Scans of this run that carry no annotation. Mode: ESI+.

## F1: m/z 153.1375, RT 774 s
153.1381/100.00 99.0741/7.44

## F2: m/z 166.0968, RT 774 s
166.0942/100.00 151.0055/12.50 125.0890/20.84 124.0892/25.00 122.0859/10.00 120.0803/12.50

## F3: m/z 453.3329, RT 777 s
453.3341/100.00 451.2239/3.31 450.2961/2.82 448.5115/2.33 434.4117/2.70 432.7504/2.45 426.7886/2.45 409.1981/2.33 371.3145/2.70 228.0639/2.82 188.0384/8.83 187.0361/79.74 184.0740/2.33 179.0647/2.33

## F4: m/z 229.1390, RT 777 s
229.1399/100.00 213.1071/10.06 184.8850/3.07 160.0721/6.98

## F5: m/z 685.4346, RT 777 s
685.4352/100.00 683.9052/3.27 683.5414/11.20 682.5412/10.90 682.4626/3.47 681.5195/3.17 670.7716/3.37 616.5010/3.17 615.4990/9.91 523.4681/3.77 328.0830/2.97 263.1667/3.47 164.0067/4.46 131.0842/3.27

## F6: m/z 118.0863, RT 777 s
118.0867/100.00 100.0779/10.16

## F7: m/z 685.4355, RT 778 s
685.4351/100.00 683.5477/14.12 683.4650/6.74 682.5186/7.02 682.4341/2.58 681.5417/2.68 667.5128/2.95 616.4873/4.90 615.4935/7.39 607.4229/2.58 548.3465/4.34 264.2444/2.49 235.1992/2.49 223.9962/2.58

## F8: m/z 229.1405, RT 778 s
229.1404/100.00 212.2265/7.20 188.9081/8.71 145.9548/10.23 109.8725/16.66

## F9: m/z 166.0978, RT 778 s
166.0960/100.00 150.0663/9.46 136.1112/7.66 127.0870/10.81 124.0855/33.33 121.0842/10.36 107.0616/5.40 83.0619/9.01 81.0420/9.01

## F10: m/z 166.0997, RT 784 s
166.0999/100.00 150.0639/9.92 149.0711/9.54 148.0850/9.54 124.0849/52.29 123.0903/4.96 83.0608/10.69

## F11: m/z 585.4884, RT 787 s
585.4830/100.00 583.4347/22.95 583.3245/4.24 567.5002/5.87 525.0123/4.51 339.2870/5.05 301.2836/4.51 293.2458/5.19 282.2819/4.24 269.2353/6.29 235.1325/13.39 106.0696/5.60 98.1013/4.78 81.0705/4.10

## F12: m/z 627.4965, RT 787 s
627.4948/100.00 625.5472/7.89 625.4785/15.03 625.3825/5.31 624.4648/1.83 613.5126/1.74 612.4993/2.37 611.5125/1.99 375.2460/1.79 356.2652/2.86 346.2495/2.08 269.2242/1.79 147.1197/2.12 87.0448/1.62

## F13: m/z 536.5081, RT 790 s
536.5150/4.71 520.4910/7.79 519.4923/25.02 518.4930/80.66 501.4732/4.43 488.4849/4.52 345.2319/3.95 281.2559/4.71 280.2623/20.79 264.2718/6.84 263.2583/33.89 262.2532/100.00 250.2534/13.18 179.1432/4.33

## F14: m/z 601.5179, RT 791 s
601.5160/100.00 599.5610/7.92 599.4645/9.29 599.4305/10.38 598.5637/9.84 598.4329/8.88 587.5007/6.29 580.5596/8.33 266.2864/7.24 161.1344/7.65 137.1322/8.88 135.1179/6.70 107.0861/8.47 81.0724/7.51

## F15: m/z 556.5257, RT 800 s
556.5269/58.11 539.5250/9.22 538.5205/31.01 537.5055/31.88 536.5038/75.39 519.5060/7.46 518.5010/15.41 506.4836/6.09 300.2848/11.87 282.2790/23.85 265.2714/18.74 264.2665/100.00 252.2664/17.27 135.1178/6.09

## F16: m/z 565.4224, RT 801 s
565.4222/100.00 563.4521/6.82 544.5092/7.71 529.4926/6.26 405.3733/16.36 331.2538/6.05 330.2521/31.23 265.2760/3.86 265.2485/7.24 264.2679/12.09 259.1598/6.67 258.1577/27.47 243.1349/5.16 173.0925/23.29

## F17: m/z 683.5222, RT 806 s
683.5225/100.00 681.5400/20.89 681.4933/8.69 680.6119/8.84 680.4977/12.04 641.3973/5.18 640.0306/5.79 607.4623/5.79 605.2914/5.03 531.3066/6.25 431.2885/4.88 376.2587/6.10 359.1887/4.88 332.2695/5.49

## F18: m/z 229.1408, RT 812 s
229.1410/100.00 191.1546/4.79 190.8978/8.22 188.1034/7.19 163.9633/10.96 161.0863/7.19 154.0717/7.53 148.0721/7.88

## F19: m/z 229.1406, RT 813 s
229.1389/100.00 204.9893/5.41 201.0604/7.98 187.1452/6.27 186.9837/3.70 186.9121/10.54 186.8628/7.12 179.8285/14.82 159.0924/5.13 149.0741/11.11 148.0841/3.13 145.9541/7.69 130.0834/7.41

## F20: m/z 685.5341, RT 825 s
685.5368/100.00 683.6369/11.48 683.5256/14.62 683.4404/3.22 682.6337/22.09 666.6343/6.92 664.6306/6.21 310.3139/2.67 300.2783/3.85 284.2562/2.67 282.2764/6.45 251.2375/3.46 209.9283/2.75 101.0708/6.84

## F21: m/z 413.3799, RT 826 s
413.3743/100.00 395.2871/4.71 369.7759/5.24 367.3055/4.19 255.2111/5.06 201.1521/3.14 199.1482/4.36 180.9977/5.06 174.1424/3.32 135.0747/5.06 127.1477/5.58 109.0624/3.84 97.0634/9.95 81.0674/5.06

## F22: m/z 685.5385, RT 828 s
685.5353/100.00 683.6315/14.93 683.5549/6.77 683.5041/8.28 682.6380/12.55 682.5852/6.65 682.5335/5.52 664.6192/7.40 545.4058/8.53 418.2448/6.27 375.2388/7.15 282.2773/18.07 263.1600/10.16 101.0720/16.81

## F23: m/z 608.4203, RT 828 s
608.4258/100.00 606.6581/13.05 605.4373/33.59 581.3057/14.23 330.2547/9.48 324.2056/10.67 285.1758/9.48 281.0184/9.09 266.2754/9.09 239.0643/13.83 203.1494/9.48 194.1341/12.65 175.0401/11.07 164.9171/11.46

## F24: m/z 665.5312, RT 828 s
665.5354/100.00 663.5346/8.72 663.4769/3.67 663.4305/4.86 662.5258/5.45 646.5486/4.66 632.4711/7.53 631.4642/25.17 609.4761/4.56 572.5081/3.87 525.4679/3.47 516.8419/3.47 230.9436/3.17 217.1384/3.27

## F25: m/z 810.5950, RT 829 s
810.5975/30.00 620.4308/2.38 612.4384/2.65 525.3460/2.32 447.2760/2.65 409.2601/2.52 365.1959/2.45 343.2591/2.45 186.0800/2.78 185.0747/2.98 184.0729/100.00 179.9749/2.38 169.0546/2.32 117.0969/3.97

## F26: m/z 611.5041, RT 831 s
611.4991/100.00 609.4884/28.17 608.6147/4.29 608.4720/7.44 595.8141/4.01 567.4717/4.29 471.3757/5.44 403.7667/6.44 372.2726/4.15 326.2773/4.72 282.2837/5.15 263.1590/4.15 116.0488/5.01 97.9766/4.58

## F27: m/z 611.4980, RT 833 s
611.5017/100.00 609.6528/1.73 609.4836/26.32 608.4740/4.19 596.7075/1.73 595.5219/2.25 591.5207/1.73 573.5220/2.04 567.4542/1.83 554.9116/1.78 401.3417/1.94 395.2459/1.83 263.1559/8.70 123.1142/2.10

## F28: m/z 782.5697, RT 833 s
782.5659/93.60 780.5740/20.92 779.5679/12.56 779.5202/16.52 723.4904/11.23 721.4626/7.71 600.5052/11.68 599.4906/19.60 595.4722/7.27 496.3344/11.23 380.7626/8.81 306.2060/8.37 184.0734/100.00 101.0712/21.80

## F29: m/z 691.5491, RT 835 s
691.5450/100.00 689.5577/16.59 689.5073/3.20 688.5572/5.65 642.6030/2.01 632.4853/2.08 632.4512/2.83 621.4292/2.98 620.4676/3.05 554.5109/2.46 472.0266/2.53 316.2128/3.27 240.2391/3.87 101.0711/2.16

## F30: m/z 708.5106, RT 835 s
708.5034/100.00 706.5438/14.32 664.4598/49.15 663.4510/84.62 608.3927/39.53 607.3885/91.89 552.3271/32.69 551.3240/67.97 496.2720/20.08 495.2663/58.11 439.1989/66.89 383.1370/42.09 327.0750/28.20 184.0726/18.80

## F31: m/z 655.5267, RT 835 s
655.5251/84.72 653.9658/5.86 653.5129/100.00 653.4201/4.26 652.5060/3.82 644.1207/3.38 589.5251/4.09 587.5120/4.97 586.5124/3.29 527.8657/3.46 350.2426/3.46 346.2412/11.72 289.1942/3.82 247.1654/7.55

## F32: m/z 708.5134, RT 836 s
708.5120/100.00 705.4857/11.60 664.4643/34.23 663.4536/93.90 608.3975/25.61 607.3950/57.42 552.3413/40.87 551.3260/53.61 496.2756/23.62 495.2660/54.74 439.2023/38.33 383.1442/24.61 328.0752/14.43 251.0493/11.88

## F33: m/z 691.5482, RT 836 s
691.5499/100.00 689.5751/16.94 688.5720/9.25 688.4974/2.44 687.5234/2.44 657.4839/3.25 647.4510/3.18 631.4758/2.22 549.4830/2.59 313.2768/2.81 272.2496/2.37 223.1288/2.22 151.1200/2.66 121.1035/3.40

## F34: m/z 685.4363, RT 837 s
685.4340/100.00 683.5551/13.78 683.4547/3.70 682.6343/1.85 682.5479/1.85 572.7661/2.19 547.5157/1.74 496.2653/3.19 481.9706/2.13 477.3888/1.79 313.2730/3.53 306.1786/2.24 253.1168/1.68 223.1302/3.03

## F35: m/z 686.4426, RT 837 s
686.4442/100.00 684.5579/16.35 684.4788/9.57 683.6423/7.48 683.5513/31.13 651.1125/6.09 599.5494/6.44 439.3911/5.91 381.2615/5.91 349.2735/5.74 337.2516/7.65 261.1831/6.09 241.1824/6.26 112.1284/6.09

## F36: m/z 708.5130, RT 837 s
708.5164/100.00 705.5856/14.67 705.4842/14.37 664.4675/29.20 663.4515/77.44 608.4019/25.88 607.3923/55.08 551.3258/36.16 496.2662/24.66 495.2682/85.79 439.2044/34.94 383.1339/18.91 327.0796/14.22 184.0727/18.46

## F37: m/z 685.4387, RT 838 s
685.4391/100.00 683.5575/16.22 683.4555/2.90 682.5795/2.23 682.5431/3.05 682.3450/2.60 681.5254/4.54 665.4632/2.46 664.6355/4.17 620.4169/2.31 485.4006/3.12 282.2813/3.12 254.2163/2.38 248.1747/2.46

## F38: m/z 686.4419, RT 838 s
686.4427/100.00 684.5715/17.18 684.4498/10.70 683.5570/45.90 683.5052/19.99 682.6586/8.73 640.4584/9.86 631.4747/11.55 623.4813/8.73 613.5384/8.73 445.2737/8.73 296.1794/7.60 223.1325/8.17 205.1097/9.01

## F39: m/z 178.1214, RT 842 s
178.1208/100.00 162.1115/13.39 94.8949/5.36

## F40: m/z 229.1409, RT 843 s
229.1408/100.00 190.0892/3.49 189.1112/8.57 186.9828/6.35 184.8815/7.62 173.1084/5.40 153.1422/5.71 149.0717/7.93 141.9851/8.25 128.9626/6.35 119.9728/5.71 117.9580/8.25

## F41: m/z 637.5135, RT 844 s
637.5146/100.00 635.4980/18.92 635.3710/4.99 634.6447/8.50 634.4869/22.88 606.2363/5.57 588.5030/5.43 391.3814/4.25 331.2543/5.57 330.2517/21.12 279.2304/4.25 268.3020/4.25 267.1817/5.13 231.2140/4.25

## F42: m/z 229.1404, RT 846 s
229.1400/100.00 211.1442/9.21 211.1221/3.62 190.0939/6.25 186.9817/30.27 181.9745/8.22 165.9610/6.91 163.9636/15.78 142.9901/5.59 129.1471/8.88 80.9479/14.48

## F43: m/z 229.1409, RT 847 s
229.1413/100.00 211.1258/6.59 206.9927/3.70 204.9875/5.35 189.1068/3.70 184.8934/6.59 184.1111/4.73 163.9678/4.53 142.9913/8.85 137.9844/2.26

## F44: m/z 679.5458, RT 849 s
679.5490/100.00 677.5155/2.61 677.4117/5.62 676.5910/2.77 676.5450/2.41 675.4534/1.82 629.6120/1.23 616.5663/2.33 609.5092/1.27 537.4863/3.24 493.2901/1.19 433.3822/1.38 339.2524/2.49 307.2584/1.90

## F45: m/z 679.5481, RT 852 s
679.5488/100.00 677.6074/1.15 677.4989/1.26 677.4163/2.37 677.3758/1.11 676.5770/2.28 676.5082/1.31 620.4361/0.98 613.5131/0.89 537.4919/1.88 363.2859/0.91 307.2579/0.98 279.2384/0.91 177.1326/0.86

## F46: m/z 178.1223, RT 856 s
178.1208/100.00 161.1112/9.61 155.9363/11.74 124.0975/9.97 121.0824/8.90 91.0623/8.54

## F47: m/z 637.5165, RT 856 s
637.5128/100.00 635.4902/29.27 635.4318/8.72 634.4915/43.99 633.7994/6.40 621.5512/5.62 570.5364/5.62 547.5129/9.88 331.2570/8.53 330.2625/6.78 312.0071/6.20 249.1641/6.20 227.2139/7.37 81.0716/5.43

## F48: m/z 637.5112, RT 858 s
637.5151/100.00 635.4911/17.16 634.4917/21.04 633.5009/5.97 501.5041/6.27 469.3583/4.48 331.2551/7.46 330.2480/23.28 265.2554/3.73 252.2024/4.33 227.1157/4.78 165.1637/4.18 151.1508/4.18 124.0387/3.88

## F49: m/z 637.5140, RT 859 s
637.5146/100.00 635.4893/24.88 635.4441/6.98 634.4850/41.75 633.4782/5.79 605.5273/4.60 571.3939/7.50 570.9508/4.77 566.4593/4.43 357.2825/8.52 331.2567/5.79 309.2180/5.79 242.1149/4.43 149.1313/4.94

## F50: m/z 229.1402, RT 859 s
229.1392/100.00 213.9863/7.87 190.1031/4.82 189.1145/4.32 188.9111/4.32 181.9769/7.10 163.9699/4.82 148.0893/5.58 145.9533/7.36 142.9905/5.84 88.0405/6.09 80.9476/8.37

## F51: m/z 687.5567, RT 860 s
687.5570/100.00 685.5483/13.88 685.4589/5.48 684.5558/16.56 684.4162/4.08 683.3983/4.71 667.7883/7.14 617.5493/4.08 588.5283/4.97 570.7691/4.08 545.4268/7.14 487.4339/7.01 421.2858/6.49 175.1355/4.33

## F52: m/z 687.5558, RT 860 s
687.5568/100.00 685.5648/11.19 685.4389/2.60 684.5641/6.64 684.4943/2.82 684.4361/2.31 683.4988/2.53 618.5160/2.38 617.5156/4.04 598.5560/2.17 588.4592/2.53 511.8324/2.46 252.2649/2.38 166.0582/2.17

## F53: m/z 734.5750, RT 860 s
734.5778/38.79 732.5415/3.74 731.5937/10.85 731.5540/6.63 670.6100/5.30 668.5922/8.92 577.5217/4.58 576.5042/5.54 413.2277/3.98 383.9395/4.94 380.2452/3.85 197.1201/3.74 184.0739/100.00 101.0754/5.18

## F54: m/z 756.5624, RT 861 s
756.5521/78.71 754.6094/8.02 754.5488/11.62 753.5452/7.53 697.4793/14.89 573.5013/6.22 573.4773/5.89 551.4907/8.67 191.1048/6.55 187.0118/6.05 185.0744/11.79 184.0745/100.00 174.0242/5.56 146.9834/27.00

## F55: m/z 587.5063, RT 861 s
587.5059/100.00 585.4821/24.52 585.4175/8.09 529.3445/7.55 377.3288/7.01 339.2940/6.74 304.2583/7.82 290.2434/6.74 281.1322/7.01 263.1593/7.55 215.1517/8.62 163.1136/6.74 109.0980/7.82 100.0966/10.78

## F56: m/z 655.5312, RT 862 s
655.5297/100.00 653.5897/6.06 653.5148/52.88 653.4040/3.67 652.9679/5.78 652.4617/3.95 611.3690/3.38 591.4952/5.64 447.2994/4.79 429.2751/4.09 344.2359/5.22 225.1630/3.67 172.7987/3.81 124.1238/3.81

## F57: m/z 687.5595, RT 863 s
687.5533/100.00 685.5358/10.06 685.4427/6.78 684.5532/3.39 668.1382/5.50 634.4930/3.63 618.5201/5.38 617.5129/6.08 550.4898/4.21 467.3221/3.74 458.3099/3.39 355.2924/3.51 325.2771/3.27 195.0990/3.74

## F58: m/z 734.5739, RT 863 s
734.5696/65.58 731.6034/5.76 730.5939/6.88 730.5286/6.72 723.9877/7.20 576.5081/8.00 447.2987/5.76 363.9063/5.28 340.2939/7.52 247.2450/5.28 197.1199/5.12 185.0754/7.68 184.0746/100.00 165.1269/5.44

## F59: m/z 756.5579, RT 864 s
756.5525/27.54 754.6050/6.38 754.5583/4.06 753.6099/3.86 753.4890/5.41 698.4858/5.22 618.5117/5.99 553.3789/4.15 496.3415/7.34 438.2984/4.64 184.0739/100.00 132.9874/3.96 125.0025/5.41 124.0866/5.31

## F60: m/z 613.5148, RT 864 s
613.5167/100.00 611.5003/21.47 611.3929/2.37 610.5851/1.97 610.5076/2.14 610.3428/2.14 567.4779/2.09 513.4357/2.87 343.3363/1.97 310.3118/2.20 300.3066/2.14 263.1600/2.37 253.2382/2.03 223.1298/1.97

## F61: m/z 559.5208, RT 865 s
559.5199/100.00 557.3580/1.49 556.4993/3.93 556.4283/4.89 523.0168/1.91 514.3890/2.13 499.4491/1.81 442.3995/4.14 325.2943/1.91 322.7713/2.87 282.2789/5.10 231.2141/1.70 209.1220/2.02 155.1065/2.76

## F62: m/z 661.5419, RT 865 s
661.5394/100.00 659.5644/9.91 659.4980/5.72 658.5434/29.47 658.4636/7.75 592.5130/7.75 592.4833/5.46 591.4854/14.61 525.3487/4.06 421.3631/8.89 289.2144/3.94 263.1613/16.14 123.1197/4.32 87.0437/6.35

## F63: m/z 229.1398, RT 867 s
229.1404/100.00 190.0930/10.75 189.1112/13.26 181.9736/7.17 168.0582/8.96 135.0910/7.17 118.9667/10.03 101.9639/5.73

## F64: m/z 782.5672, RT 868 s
782.5616/100.00 780.5300/5.54 779.5239/13.85 724.4933/6.14 723.4926/15.91 617.5051/10.85 600.5045/9.52 599.4808/8.80 252.1901/4.70 239.2318/5.30 185.0760/6.02 184.0716/34.11 146.9811/23.38 86.0964/6.99

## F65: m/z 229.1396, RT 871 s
229.1365/100.00 226.9505/5.66 205.2413/5.12 185.9856/4.31 185.1031/4.04 184.9087/2.96 181.0718/5.12 175.1116/6.47 163.9670/6.47 150.0710/4.31 149.0728/7.82 145.9530/9.70

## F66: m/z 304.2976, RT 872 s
304.2982/100.00 302.3156/9.88 302.1667/7.12 301.9923/6.72 267.8930/9.88 212.2373/18.58 195.0782/9.48 176.1146/12.26 167.8129/12.26 163.0807/7.51 162.0410/11.86 91.0549/9.88 90.9728/9.88

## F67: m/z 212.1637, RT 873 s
212.1622/100.00 196.0744/9.20 193.1159/11.30 172.0711/7.53 153.1632/9.63 152.0835/9.63 130.0864/38.50

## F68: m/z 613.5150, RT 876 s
613.5161/100.00 611.5061/12.37 611.4559/3.36 611.3781/1.96 610.3029/1.36 588.3918/1.20 514.4285/3.12 513.4323/6.65 499.4106/1.64 473.4032/1.28 299.3082/2.12 282.2809/2.96 263.1598/5.17 163.1431/1.08

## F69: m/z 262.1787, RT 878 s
262.1782/100.00 245.1395/3.16 222.1015/2.30 221.1728/3.02 219.1135/4.17 206.1186/6.76 200.1469/3.31 162.9890/3.74 147.0639/2.30 129.0688/3.45 125.0728/2.59

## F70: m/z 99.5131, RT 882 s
98.0075/18.44 97.0341/2.22 97.0102/100.00 96.9305/2.31 96.0092/2.05 93.0033/4.44 92.9472/4.61 89.0024/11.61 88.9857/2.73 88.0060/46.12 87.0031/5.12 84.0001/2.56 79.0013/12.47

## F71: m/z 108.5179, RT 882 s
106.0187/5.01 105.0155/10.03 101.9652/11.98 100.0128/8.07 98.9534/6.96 98.9242/7.52 98.0129/52.34 96.9997/7.80 96.0086/15.60 92.9486/6.96 90.9480/6.96 88.9470/7.80 88.0043/7.80 87.0056/100.00

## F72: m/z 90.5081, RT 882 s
89.0033/16.10 88.0053/100.00 87.0055/70.02 83.9980/3.19 79.9963/4.75 79.0011/20.58 78.0027/3.19

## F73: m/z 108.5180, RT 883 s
105.0152/3.54 101.0123/4.63 99.9469/4.09 99.0144/8.86 98.0150/62.79 97.0117/4.22 96.0100/79.69 95.0114/5.99 90.9505/3.54 88.0016/8.04 87.0050/100.00 86.0253/3.95 86.0081/7.76 78.0009/8.31

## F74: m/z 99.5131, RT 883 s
98.0055/24.62 97.0106/100.00 96.9732/2.51 96.0097/13.78 92.9479/2.42 89.0021/16.20 88.0053/66.26 87.0073/18.26 82.9963/3.31 79.0013/8.59

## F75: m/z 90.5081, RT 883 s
89.0050/6.54 88.0056/48.73 87.0054/100.00 84.9940/2.23 78.9993/4.46 78.0003/13.61

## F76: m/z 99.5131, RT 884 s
98.0081/13.31 97.0110/100.00 96.0100/46.80 90.9489/6.20 89.0030/10.66 88.0052/24.10 87.0052/73.83 79.0210/2.93 79.0005/4.67 78.0003/12.05 74.9410/2.51

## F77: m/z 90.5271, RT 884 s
89.0031/3.09 88.0240/11.42 88.0048/33.20 87.0054/100.00 79.0169/2.62 78.0004/8.11

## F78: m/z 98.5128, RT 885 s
97.0102/39.75 96.0105/67.63 95.0152/4.90 93.0012/3.30 90.0108/3.83 88.0238/2.49 88.0051/17.47 87.8839/3.21 87.0053/100.00 86.0080/12.30 83.9950/2.85 79.0016/5.79 78.0004/23.35 77.0161/3.56

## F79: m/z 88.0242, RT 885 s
86.0058/98.24 85.0089/11.69 82.9962/12.55 78.0010/100.00

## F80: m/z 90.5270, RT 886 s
88.0246/5.85 88.0059/14.75 87.0053/100.00 79.0201/4.11 78.9986/2.90 77.9992/16.37

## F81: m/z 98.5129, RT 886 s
97.0118/11.34 96.0099/73.05 95.0123/6.56 90.9491/7.44 90.0094/3.17 88.0055/2.58 87.0048/100.00 86.0068/5.01 79.0482/2.28 78.0003/4.86 77.1065/3.09

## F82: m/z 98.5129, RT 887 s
97.0096/24.21 96.0099/62.55 95.0120/2.91 91.0071/2.58 90.9482/3.99 90.0104/2.50 88.0053/16.22 87.0699/2.83 87.0057/100.00 86.0077/14.15 83.9967/2.66 81.9994/2.58 77.9996/22.96 77.0021/3.16

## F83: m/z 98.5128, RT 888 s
97.0095/12.20 96.9303/2.70 96.0102/72.02 95.0122/4.68 90.9486/6.87 90.0039/2.04 88.0039/3.73 87.1007/2.70 87.0056/100.00 86.0076/7.60 82.9995/2.19 79.0637/2.56 79.0018/2.48 78.0019/12.27

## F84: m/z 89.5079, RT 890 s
88.0049/2.43 87.0056/100.00 86.0078/11.29 82.9989/2.02 78.0004/14.07

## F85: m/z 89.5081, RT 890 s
88.0070/2.10 87.0053/100.00 86.0083/5.63 78.0003/14.28

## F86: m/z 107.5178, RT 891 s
104.0192/12.50 100.9381/18.18 98.0148/27.27 97.9541/17.04 96.0100/47.73 95.0114/89.79 93.0210/42.60 92.9433/18.18 87.0050/32.40 86.0079/100.00 84.0973/17.04 84.0171/44.90 81.9986/19.32 77.0016/21.02

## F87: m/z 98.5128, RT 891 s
97.0113/2.37 96.0102/59.23 95.0130/4.97 90.9475/5.14 88.0057/9.19 87.0052/100.00 86.0067/14.69 83.0008/3.65 78.0000/17.58

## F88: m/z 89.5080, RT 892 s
87.0053/100.00 86.0079/6.67 82.9981/2.05 78.0005/11.67

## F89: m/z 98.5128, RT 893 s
97.0103/4.07 96.0106/45.31 95.0123/3.44 90.9475/5.41 90.0123/2.28 87.0052/100.00 86.0091/4.57 78.0001/10.93

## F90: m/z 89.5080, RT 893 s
87.0051/100.00 86.0075/7.58 82.9980/2.21 77.9996/11.72

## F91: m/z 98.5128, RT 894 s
97.0101/3.26 96.0106/52.29 95.0107/4.19 90.9496/2.15 88.9515/2.11 88.0046/5.16 87.0051/100.00 82.9959/2.22 77.9998/10.35 77.0021/2.19

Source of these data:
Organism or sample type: Mus musculus
Acquired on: maXis
Preparation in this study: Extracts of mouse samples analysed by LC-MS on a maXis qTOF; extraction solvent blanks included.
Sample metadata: model: MUP-uPA; genotype: wild type
Data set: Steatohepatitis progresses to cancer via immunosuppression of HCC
